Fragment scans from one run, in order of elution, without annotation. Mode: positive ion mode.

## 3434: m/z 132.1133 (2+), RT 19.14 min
productMz: [54.1263,58.9358,70.6975,72.0815,72.1201,78.5248,78.5295,78.5637,78.5814,82.0931,84.0815,85.6819,85.7980,85.8660,85.8718,86.0970,94.2427,96.2233,98.0605,103.8663,103.8740,103.9084,107.8782,114.4672,115.0868,119.3170,121.7851,154.7855]
h: [6,8,6,54,7,6,6,6,5,6,26,7,5,7,9,92,6,7,66,6,7,6,7,5,100,5,5,5]

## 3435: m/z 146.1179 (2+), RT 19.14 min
productMz: [55.0552,67.0551,75.0595,78.3586,78.4273,81.8805,85.5028,85.6198,85.6394,85.6452,86.3615,89.5511,89.6165,89.6697,89.6758,89.7208,91.0551,93.0704,93.9918,95.0495,105.0454,107.8787,110.0958,111.0806,129.0910,132.3295,138.5641,146.1176]
h: [5,18,5,5,5,4,4,4,4,5,4,4,3,3,4,3,13,47,4,4,4,4,4,38,16,4,4,100]

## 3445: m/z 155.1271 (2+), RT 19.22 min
productMz: [60.0575,90.0952,137.1036,155.1272]
h: [5,100,52,11]

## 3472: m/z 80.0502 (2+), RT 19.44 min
productMz: [53.0395,80.0502]
h: [1,100]

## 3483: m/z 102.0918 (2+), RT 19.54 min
productMz: [57.0708,67.0550,84.0814,85.0655,102.0918]
h: [16,25,18,100,43]

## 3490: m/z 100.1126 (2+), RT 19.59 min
productMz: [54.1273,55.0551,56.0503,58.9371,68.8456,71.9390,75.0310,75.0727,75.1061,78.2790,78.3404,78.4062,81.8491,81.9288,82.0659,83.0862,85.5271,85.6099,85.6152,85.6699,86.3637,89.6409,93.9586,96.2273,100.1126,107.8824]
h: [6,57,7,4,4,6,6,4,5,6,4,4,7,4,6,100,4,6,5,5,7,5,5,4,30,6]

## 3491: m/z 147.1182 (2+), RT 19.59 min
productMz: [84.0814,130.0864]
h: [100,47]

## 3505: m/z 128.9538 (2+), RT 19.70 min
productMz: [57.0196,58.9161,62.9826,70.6982,72.9856,73.0072,73.0251,73.0584,76.1999,79.4222,79.4703,79.4899,79.4952,79.6233,80.1484,83.0388,83.1086,84.0813,86.3620,93.0704,95.4254,96.2280,100.0612,111.0810,116.9241,121.7832,128.9537]
h: [2,2,15,4,3,2,3,3,3,3,3,2,4,3,2,3,2,24,3,3,3,2,3,3,2,3,100]

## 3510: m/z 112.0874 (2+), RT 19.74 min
productMz: [68.0505,83.0608,95.0610,112.0873]
h: [8,8,100,36]

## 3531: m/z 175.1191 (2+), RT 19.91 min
productMz: [60.0565,70.0659,116.0709,130.0977,158.0926,175.1191]
h: [28,75,28,12,14,100]

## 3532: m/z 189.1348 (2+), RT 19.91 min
productMz: [60.0565,70.0664,75.1385,78.3858,78.4102,78.4918,81.9214,81.9652,82.0173,84.0814,85.6894,86.0971,89.7168,89.8255,94.1595,107.8795,112.0878,130.0865,154.6778,172.1079,184.4857,189.1348]
h: [46,4,6,4,6,5,4,5,4,100,4,23,5,4,5,5,5,80,5,4,4,98]

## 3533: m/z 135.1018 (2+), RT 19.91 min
productMz: [69.5679,69.5738,72.4962,72.5024,72.5323,73.0657,75.6134,75.6201,77.9429,78.8940,78.9210,78.9357,78.9430,78.9479,78.9606,78.9677,78.9767,78.9955,82.4898,86.2737,86.2818,86.3530,90.4173,94.6932,100.1766,104.3989,107.8802,154.0314]
h: [33,28,33,34,30,100,29,43,30,34,27,27,44,33,31,40,29,28,33,31,32,28,30,40,37,35,28,54]

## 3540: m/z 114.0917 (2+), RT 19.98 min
productMz: [63.2463,66.7690,68.0502,69.0707,70.6940,72.3573,72.4397,75.5287,77.9401,78.6813,78.7289,78.7773,78.7859,78.8026,78.8495,79.0552,79.0769,82.3259,82.3449,82.4212,86.1304,86.1397,86.1832,86.3599,96.0814,96.2218,97.0657,114.0917]
h: [1,1,1,6,1,1,1,1,1,1,1,1,2,2,2,8,1,1,1,1,1,1,1,1,5,1,1,100]

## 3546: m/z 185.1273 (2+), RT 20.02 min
productMz: [64.0509,75.0763,122.0847,138.1055,167.1030,185.1273]
h: [33,78,30,10,14,100]

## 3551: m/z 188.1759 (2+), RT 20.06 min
productMz: [51.7296,58.0660,67.2607,69.9980,72.0816,72.9130,72.9436,72.9592,72.9859,76.1105,77.9309,79.3911,79.4016,79.4189,79.4257,79.4594,79.5051,82.9861,86.3502,86.7990,95.2641,99.9402,100.0427,100.0763,114.0913,117.1027,171.1493,188.1758]
h: [4,7,5,4,73,4,6,5,4,4,4,4,4,5,5,4,4,5,5,4,4,4,4,45,4,12,47,100]

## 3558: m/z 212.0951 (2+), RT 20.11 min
productMz: [58.0660,59.0500,70.0662,72.0816,88.0765,90.0918,123.0113,168.0691,212.0951]
h: [6,1,1,5,2,3,4,1,100]

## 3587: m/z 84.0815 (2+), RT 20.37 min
productMz: [52.1335,55.0553,55.3142,56.0503,61.8785,61.9109,64.3266,66.8932,67.0550,69.6277,69.6399,69.7044,69.9038,72.5589,72.7060,72.7831,75.6985,75.7383,77.9434,79.0639,79.2445,82.5733,84.0815,86.4351]
h: [1,1,1,15,1,1,1,1,1,1,1,1,1,1,1,1,1,1,1,1,1,1,100,1]

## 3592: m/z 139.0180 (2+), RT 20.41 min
productMz: [51.9178,56.8453,56.9657,58.5561,72.8686,73.0387,73.0870,73.1363,76.1323,76.2474,76.2815,79.3737,79.3860,83.1526,86.3679,86.9291,107.8869,121.7914,132.9459,155.0389,155.0525,155.0683]
h: [14,12,100,13,12,15,16,17,18,17,15,14,15,15,22,17,14,18,14,15,16,13]

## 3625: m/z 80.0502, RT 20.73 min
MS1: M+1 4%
productMz: [53.0394,80.0502]
h: [2,100]

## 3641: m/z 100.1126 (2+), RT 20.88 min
productMz: [55.0551,72.2185,83.0863,100.1125]
h: [44,4,100,29]

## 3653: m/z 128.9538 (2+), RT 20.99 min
productMz: [61.9188,61.9749,62.9826,64.4093,72.7640,72.7683,72.8071,72.8921,75.8948,75.9364,76.0267,76.0488,79.2717,79.2764,79.3258,81.3817,82.8372,86.5923,86.6430,86.7045,90.7828,95.0341,96.2197,107.8713,110.2602,128.9537,130.5886,137.0474]
h: [1,1,19,2,2,2,2,2,1,2,1,1,2,1,1,1,2,2,2,2,2,2,2,2,1,100,1,1]

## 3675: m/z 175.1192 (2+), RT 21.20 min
productMz: [60.0565,70.0659,116.0709,130.0977,158.0924,175.1191]
h: [31,77,29,11,16,100]

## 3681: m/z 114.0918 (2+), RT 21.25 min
productMz: [55.0551,64.4144,66.3038,69.0706,72.0453,72.1232,78.5079,78.5516,78.6099,78.6361,78.7236,79.0549,86.0969,89.7491,90.6267,94.3239,96.0815,96.2204,96.8661,97.0654,100.0389,114.0917,132.5400]
h: [2,1,1,4,1,1,1,1,1,1,1,5,1,1,1,1,4,1,1,1,1,100,1]

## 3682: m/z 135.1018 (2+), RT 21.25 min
productMz: [66.9380,70.6930,72.5434,72.5473,72.6112,73.0656,75.6645,75.7118,78.9041,78.9280,78.9865,78.9915,79.0423,79.0643,79.0692,82.6207,86.2249,86.2344,86.2619,86.3288,86.3347,86.3921,90.3020,96.2203,115.7332,121.7812,132.0924,154.0774]
h: [35,34,43,36,32,100,44,33,32,36,42,33,49,32,32,29,31,34,32,38,31,44,30,30,28,28,36,36]

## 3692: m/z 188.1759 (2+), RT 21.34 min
productMz: [58.0663,72.0815,72.7345,72.7609,75.8896,79.2247,100.0762,117.1025,171.1492,188.1756]
h: [4,100,4,5,4,4,61,17,63,89]

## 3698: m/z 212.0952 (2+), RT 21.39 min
productMz: [58.0660,59.0501,72.0815,88.0765,90.0920,123.0114,154.5897,168.0694,195.1135,212.0952]
h: [6,1,4,2,3,3,1,1,1,100]

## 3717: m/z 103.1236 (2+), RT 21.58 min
productMz: [69.0707,86.0971]
h: [6,100]

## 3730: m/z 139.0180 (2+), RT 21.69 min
productMz: [56.9656,64.1923,72.4413,72.4456,72.4622,72.4829,72.5168,75.5765,75.5992,78.8965,78.9013,78.9197,78.9583,79.0259,79.0474,79.0526,79.0745,82.4395,82.4647,82.7242,86.2978,86.3748,86.4258,94.7105,104.3580,121.7810,142.9517,154.6133]
h: [100,9,15,11,17,12,16,18,12,26,13,20,13,12,16,10,9,14,12,9,12,12,11,9,11,9,9,14]

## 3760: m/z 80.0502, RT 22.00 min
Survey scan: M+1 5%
productMz: [53.0395,80.0502]
h: [2,100]

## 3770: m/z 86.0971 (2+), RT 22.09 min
productMz: [54.1261,58.9344,60.6435,64.4169,67.0202,69.0707,69.7100,69.7718,69.7758,69.7845,69.9099,69.9352,72.7097,72.7138,72.7745,72.8515,75.8374,75.8469,77.9407,79.1173,79.1546,82.6813,82.8894,82.9218,86.0971,90.5452,90.6129,94.9613]
h: [1,1,1,1,2,6,1,1,1,1,1,1,1,1,1,1,1,1,1,1,1,1,1,1,100,1,1,1]

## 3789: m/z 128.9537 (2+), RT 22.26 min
productMz: [62.9825,69.8165,69.9518,70.6925,72.7294,72.7443,72.7517,72.7566,72.8085,72.9489,75.8575,75.8687,75.9069,76.0648,76.0911,79.1913,79.2032,79.2221,79.2283,79.4359,79.4414,82.7777,86.5626,86.7486,94.9820,95.0149,116.0592,128.9536]
h: [20,2,1,2,2,2,2,1,2,1,2,2,2,1,1,2,1,1,2,2,2,1,2,2,2,2,2,100]

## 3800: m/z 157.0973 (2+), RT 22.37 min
productMz: [53.0394,56.9656,69.5960,72.5082,75.7176,75.7669,75.7963,78.9445,79.0553,79.1007,82.4855,82.6423,82.6855,86.2775,86.4045,90.5278,94.0657,94.8747,96.2190,98.0717,112.0760,121.7805,122.0603,122.2736,140.0707,154.6478,154.6688,157.0971]
h: [1,3,1,1,1,1,1,1,1,1,1,1,1,1,1,1,12,1,1,2,1,1,3,1,1,1,1,100]

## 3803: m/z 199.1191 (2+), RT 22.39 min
productMz: [58.9297,67.0550,70.0659,72.8029,72.8332,72.8649,74.0973,75.9966,77.9345,79.2373,79.2693,79.3333,79.3396,82.8335,86.3527,86.6832,86.6901,95.0605,112.0760,121.7703,132.6750,138.1031,154.0975,171.1223,181.1085,182.0932,199.1191,219.3109]
h: [2,3,21,2,2,2,2,2,2,2,2,2,3,2,2,2,3,2,3,2,2,8,6,2,33,3,100,2]

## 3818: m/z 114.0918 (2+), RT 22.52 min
productMz: [55.0549,69.0707,72.0814,72.2821,75.3909,75.3966,75.4187,78.6138,78.6189,78.6950,78.7047,78.7279,78.7342,79.0551,82.2423,82.2481,86.0119,86.0230,86.0292,86.0565,86.3659,89.9657,90.0783,94.4119,96.0813,97.0652,109.4248,114.0917]
h: [1,5,1,1,1,1,1,1,1,1,2,1,1,9,1,1,1,1,1,1,1,1,1,1,5,1,1,100]

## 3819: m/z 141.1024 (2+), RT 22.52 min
productMz: [69.6386,72.5698,72.5967,72.6125,72.6260,75.7192,75.7359,75.7735,78.9721,79.0466,79.0552,79.0648,79.1000,79.1052,79.1258,80.0499,81.0704,82.6184,82.6623,86.3613,86.4356,86.4870,95.0608,96.0813,99.5296,121.7805,124.0759,141.1023]
h: [1,1,1,1,1,1,1,1,2,1,2,1,1,1,1,1,1,1,1,1,1,1,1,10,1,1,5,100]

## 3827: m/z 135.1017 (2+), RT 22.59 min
productMz: [54.1279,64.4172,67.1321,67.1380,69.8981,72.8200,72.8384,72.8495,73.0655,75.9685,75.9730,77.9456,79.2885,79.3040,79.3094,79.3141,79.3224,79.4432,79.4508,86.6768,86.6830,90.7647,95.1463,95.1709,107.8809,132.7519,136.9767,154.8458]
h: [18,19,18,23,29,19,30,20,100,19,25,20,18,21,34,20,31,19,26,31,24,19,21,20,21,21,21,21]

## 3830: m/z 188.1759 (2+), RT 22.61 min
productMz: [72.0815,100.0761,117.1025,171.1492,188.1758]
h: [100,63,20,50,67]

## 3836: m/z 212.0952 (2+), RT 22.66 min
productMz: [58.0660,59.0500,70.0661,72.0815,88.0764,90.0920,123.0109,168.0686,212.0951]
h: [4,1,1,4,2,3,3,1,100]

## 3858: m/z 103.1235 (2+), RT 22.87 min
productMz: [69.0708,86.0971]
h: [9,100]

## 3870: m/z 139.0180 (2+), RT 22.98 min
productMz: [55.5617,56.9657,67.0710,69.8483,72.9955,75.4633,75.9277,77.9388,79.1311,79.2355,86.3586,96.2190,100.6748,107.8710,130.3609,132.7443,154.8093]
h: [11,100,9,10,14,10,13,12,12,11,15,10,12,11,12,10,11]

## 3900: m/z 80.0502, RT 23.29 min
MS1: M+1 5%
productMz: [53.0394,80.0502]
h: [1,100]

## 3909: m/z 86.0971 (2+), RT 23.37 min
productMz: [63.4465,64.4152,66.9924,67.0090,67.0690,69.0707,69.6952,69.7027,69.7703,69.8340,69.8469,69.8605,70.6965,72.6495,72.6579,72.6816,72.7060,72.7269,72.8201,75.9611,75.9802,77.9432,79.0652,79.2904,79.3260,82.6925,86.0971,99.6454]
h: [1,1,1,1,1,6,1,1,1,1,1,1,1,1,1,1,1,1,1,1,1,1,1,1,1,1,100,1]

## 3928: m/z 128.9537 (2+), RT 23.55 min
productMz: [62.9826,70.1701,72.7939,72.8323,72.8415,72.8547,72.9228,76.0556,76.0722,76.0769,77.7799,77.9418,79.1850,79.2598,79.2871,79.3304,79.3702,82.8498,82.8965,90.8960,96.2251,107.8758,121.5678,121.7870,124.8763,128.9537]
h: [17,2,2,2,2,1,1,2,2,2,2,2,2,2,2,1,2,2,2,2,2,2,1,2,1,100]

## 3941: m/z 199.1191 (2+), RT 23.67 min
productMz: [70.0659,95.0243,95.0499,112.0511,138.1026,181.1084,182.0926,199.1190]
h: [29,4,4,8,9,100,21,71]

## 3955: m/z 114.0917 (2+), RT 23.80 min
productMz: [64.4127,64.4508,67.0958,69.0708,69.8609,69.9768,72.7477,72.7558,72.7743,72.7998,72.8049,75.8599,75.8820,75.8863,75.9286,75.9344,79.0549,79.2475,79.2527,79.2694,79.3457,82.7757,82.8297,86.6352,86.6416,86.7725,96.0813,114.0917]
h: [1,1,1,6,2,1,1,2,1,2,1,1,2,1,1,1,8,1,1,2,1,1,1,1,1,1,4,100]

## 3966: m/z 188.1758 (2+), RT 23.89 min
productMz: [72.0815,100.0762,117.1023,171.1492,188.1758]
h: [100,56,18,45,66]

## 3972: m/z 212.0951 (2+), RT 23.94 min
productMz: [58.0660,59.0499,72.0816,88.0763,90.0919,123.0112,168.0688,212.0951]
h: [5,1,4,1,4,3,1,100]

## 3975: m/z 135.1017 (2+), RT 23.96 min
productMz: [58.9362,69.8755,72.8047,72.8421,72.8556,72.8605,73.0657,75.9512,75.9933,79.2695,79.2877,79.3119,79.3274,79.3325,79.3424,79.3943,79.3996,82.8490,83.6279,86.6564,90.7096,95.0781,95.1019,100.6845,107.8796,116.1752,154.8093,154.8255]
h: [33,31,27,24,31,25,100,28,33,29,41,33,31,29,25,26,29,33,26,31,27,26,28,27,27,27,30,24]

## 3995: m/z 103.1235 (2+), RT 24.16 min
productMz: [69.0707,86.0971]
h: [11,100]

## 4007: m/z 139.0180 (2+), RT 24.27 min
productMz: [56.9657,58.9369,64.4155,69.9384,72.7851,72.8340,72.8383,72.8427,72.8568,72.8908,75.9727,77.9435,79.3577,79.3867,79.5942,82.8057,82.8697,82.8751,82.9094,82.9586,86.3622,86.6816,90.7630,90.8229,99.7575,104.9675,111.0560,154.9100]
h: [100,12,13,12,12,13,13,12,13,11,13,17,11,12,13,14,13,14,12,11,12,16,12,13,12,12,17,16]

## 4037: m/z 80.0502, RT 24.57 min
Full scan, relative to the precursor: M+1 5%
productMz: [53.0395,80.0502]
h: [1,100]

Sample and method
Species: Homo sapiens
MS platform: Thermo Q Exactive HF hybrid Orbitrap
Preparation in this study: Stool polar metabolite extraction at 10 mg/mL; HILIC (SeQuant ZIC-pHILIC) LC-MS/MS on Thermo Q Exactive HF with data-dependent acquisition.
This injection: material: feces; clinical group: peanut allergic; chromatography: HILIC; SeQuant ZIC-pHILIC (150 x 2.1 mm,5um); allergic infant: Allergic 8 yrs
Title: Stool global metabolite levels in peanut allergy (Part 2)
